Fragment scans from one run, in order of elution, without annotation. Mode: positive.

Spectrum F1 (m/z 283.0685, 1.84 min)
[140.984:3]; [152.977:42]; [157.090:3]; [214.900:9]; [217.092:14]
[219.148:13]; [222.969:4]; [224.892:4]; [239.098:100]; [240.148:5]
[245.037:4]; [246.957:4]; [265.233:3]

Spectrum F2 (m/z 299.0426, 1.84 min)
[99.129:5]; [112.972:17]; [115.061:7]; [145.134:4]; [169.038:3]
[172.937:5]; [180.831:49]; [182.931:11]; [200.121:7]; [211.123:3]
[221.094:3]; [224.892:10]; [230.871:100]; [235.160:12]; [239.009:72]
[240.175:12]; [240.944:31]; [253.153:5]; [255.082:9]; [261.062:30]
[262.963:45]

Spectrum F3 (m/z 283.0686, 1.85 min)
[140.999:3]; [152.920:40]; [157.158:5]; [214.947:8]; [217.165:13]
[219.185:16]; [222.999:3]; [224.837:6]; [239.103:100]; [240.080:7]
[244.970:4]; [247.004:3]; [265.265:3]

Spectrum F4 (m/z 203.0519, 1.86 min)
[113.087:14]; [143.031:100]; [159.163:3]; [171.002:13]; [185.126:44]

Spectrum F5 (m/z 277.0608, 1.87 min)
[97.076:25]; [147.171:25]; [156.162:8]; [157.150:7]; [161.182:4]
[181.043:4]; [190.094:20]; [207.015:6]; [208.081:4]; [208.989:38]
[211.111:21]; [216.911:50]; [219.264:21]; [231.274:14]; [233.194:4]
[239.075:6]; [240.956:38]; [245.224:9]; [247.219:21]; [257.270:5]
[259.195:100]; [260.006:4]

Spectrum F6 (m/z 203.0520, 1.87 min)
[143.135:100]; [175.132:10]; [185.208:47]

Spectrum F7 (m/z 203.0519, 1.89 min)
[81.020:7]; [83.041:6]; [143.101:100]; [185.084:56]

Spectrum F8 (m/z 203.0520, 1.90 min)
[84.113:10]; [113.064:12]; [116.101:3]; [143.082:100]; [159.159:6]
[160.067:5]; [165.046:3]; [175.166:3]; [185.160:43]

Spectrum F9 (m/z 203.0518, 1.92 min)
[83.072:11]; [115.142:3]; [133.155:13]; [138.988:4]; [143.034:95]
[145.996:10]; [158.144:100]; [159.038:5]; [172.077:20]; [173.117:22]
[174.993:11]; [185.113:72]

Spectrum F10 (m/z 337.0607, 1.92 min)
[132.042:7]; [138.108:7]; [146.073:5]; [160.117:3]; [175.069:23]
[178.037:4]; [203.101:100]; [204.023:74]; [213.089:3]; [217.091:67]
[217.848:3]; [221.097:14]; [233.074:19]; [235.097:3]; [247.105:95]
[275.165:7]; [277.094:3]; [279.134:67]; [291.141:14]; [293.166:12]
[319.197:3]

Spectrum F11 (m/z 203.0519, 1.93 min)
[133.158:20]; [143.152:75]; [158.152:100]; [160.105:8]; [185.126:34]

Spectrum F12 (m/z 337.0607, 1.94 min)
[132.042:8]; [138.099:6]; [146.052:5]; [160.054:4]; [175.061:21]
[178.035:5]; [203.063:100]; [203.999:72]; [217.059:61]; [221.113:13]
[233.055:20]; [247.072:90]; [275.102:7]; [277.093:3]; [279.078:58]
[291.100:14]; [293.137:13]

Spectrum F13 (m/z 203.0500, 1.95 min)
[70.097:7]; [88.114:38]; [133.163:39]; [143.118:21]; [158.127:80]
[161.155:3]; [172.206:100]; [175.069:12]; [185.119:13]

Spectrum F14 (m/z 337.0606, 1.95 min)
[132.054:8]; [138.073:7]; [146.044:4]; [160.048:3]; [175.073:23]
[178.163:5]; [203.105:100]; [204.035:70]; [217.104:64]; [221.109:12]
[233.096:20]; [235.141:3]; [247.125:91]; [275.090:7]; [279.137:65]
[291.131:14]; [293.156:11]

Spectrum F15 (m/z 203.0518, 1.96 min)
[88.108:36]; [114.148:4]; [116.158:54]; [133.098:40]; [143.027:30]
[146.052:4]; [158.153:82]; [159.181:3]; [172.084:100]; [185.149:22]

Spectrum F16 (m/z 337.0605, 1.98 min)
[132.058:7]; [138.085:6]; [146.055:4]; [175.074:24]; [178.076:4]
[203.087:100]; [204.043:71]; [217.097:67]; [221.083:12]; [233.133:21]
[235.120:3]; [247.141:92]; [275.146:7]; [279.140:67]; [291.156:13]
[293.165:14]; [319.212:3]

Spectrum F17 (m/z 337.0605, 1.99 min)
[132.038:7]; [138.073:7]; [146.028:4]; [175.073:21]; [178.030:3]
[203.098:100]; [204.041:71]; [217.068:61]; [221.094:11]; [233.072:18]
[247.108:85]; [275.150:6]; [279.145:58]; [291.122:11]; [293.150:11]

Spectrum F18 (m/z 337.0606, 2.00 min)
[132.051:7]; [138.121:7]; [146.033:4]; [160.060:3]; [175.081:22]
[178.038:5]; [203.097:100]; [204.042:74]; [213.133:3]; [217.068:63]
[221.095:13]; [233.088:18]; [247.106:96]; [275.150:7]; [279.119:62]
[291.097:14]; [293.161:12]

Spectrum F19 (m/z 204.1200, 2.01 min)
[60.080:14]; [85.059:100]; [144.197:7]; [145.087:90]

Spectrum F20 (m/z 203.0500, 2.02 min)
[113.061:3]; [116.062:50]; [125.157:28]; [126.113:27]; [143.123:50]
[158.183:51]; [160.193:4]; [172.151:100]; [185.188:47]; [186.215:16]

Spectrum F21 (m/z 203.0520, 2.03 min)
[115.098:17]; [116.091:33]; [126.085:21]; [130.121:5]; [133.168:18]
[143.109:33]; [158.138:29]; [172.129:100]; [175.111:4]; [185.067:53]
[186.170:10]

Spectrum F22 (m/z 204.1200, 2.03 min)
[60.104:14]; [85.065:100]; [144.091:6]; [145.094:88]

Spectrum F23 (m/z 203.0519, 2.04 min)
[84.111:3]; [100.139:56]; [116.089:42]; [125.146:22]; [129.124:5]
[133.106:23]; [143.098:67]; [159.128:12]; [160.194:5]; [172.159:56]
[175.190:19]; [185.148:100]; [186.139:19]

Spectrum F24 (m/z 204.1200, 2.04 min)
[60.052:13]; [85.027:100]; [144.106:7]; [145.042:89]

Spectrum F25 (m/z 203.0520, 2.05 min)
[83.097:4]; [100.069:62]; [105.124:3]; [113.122:9]; [115.134:12]
[116.134:38]; [128.092:5]; [130.126:7]; [139.182:6]; [143.115:66]
[146.154:8]; [158.149:69]; [171.102:4]; [172.099:90]; [185.068:100]
[186.182:7]

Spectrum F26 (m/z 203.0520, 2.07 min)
[83.028:5]; [126.125:12]; [128.140:10]; [143.121:100]; [158.160:55]
[159.080:4]; [161.157:7]; [167.029:3]; [172.083:33]; [175.105:13]
[185.031:89]; [186.067:11]

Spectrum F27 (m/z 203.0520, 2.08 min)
[116.102:24]; [126.107:9]; [129.117:4]; [131.998:3]; [133.110:8]
[143.112:100]; [144.183:3]; [150.027:5]; [158.203:25]; [172.216:47]
[185.129:69]

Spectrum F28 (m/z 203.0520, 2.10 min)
[83.066:3]; [112.008:6]; [113.120:8]; [126.168:15]; [131.084:3]
[133.149:27]; [143.048:100]; [155.147:3]; [156.960:3]; [158.011:32]
[159.141:6]; [160.104:4]; [171.029:5]; [185.093:56]; [186.154:17]

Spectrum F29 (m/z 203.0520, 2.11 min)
[90.069:9]; [113.119:14]; [116.134:24]; [125.159:14]; [143.141:83]
[158.158:61]; [159.004:3]; [172.135:54]; [175.204:11]; [185.100:100]

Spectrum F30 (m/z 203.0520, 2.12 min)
[70.104:6]; [88.084:19]; [113.077:4]; [125.075:12]; [132.100:5]
[133.173:41]; [143.112:100]; [158.155:61]; [171.010:6]; [172.139:70]
[175.208:13]; [185.032:82]

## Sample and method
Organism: Homo sapiens
Mass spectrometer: LTQ Orbitrap Velos (Thermo Scientific)
Preparation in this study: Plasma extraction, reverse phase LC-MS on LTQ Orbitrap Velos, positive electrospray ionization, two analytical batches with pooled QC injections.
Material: maternal plasma
Dataset: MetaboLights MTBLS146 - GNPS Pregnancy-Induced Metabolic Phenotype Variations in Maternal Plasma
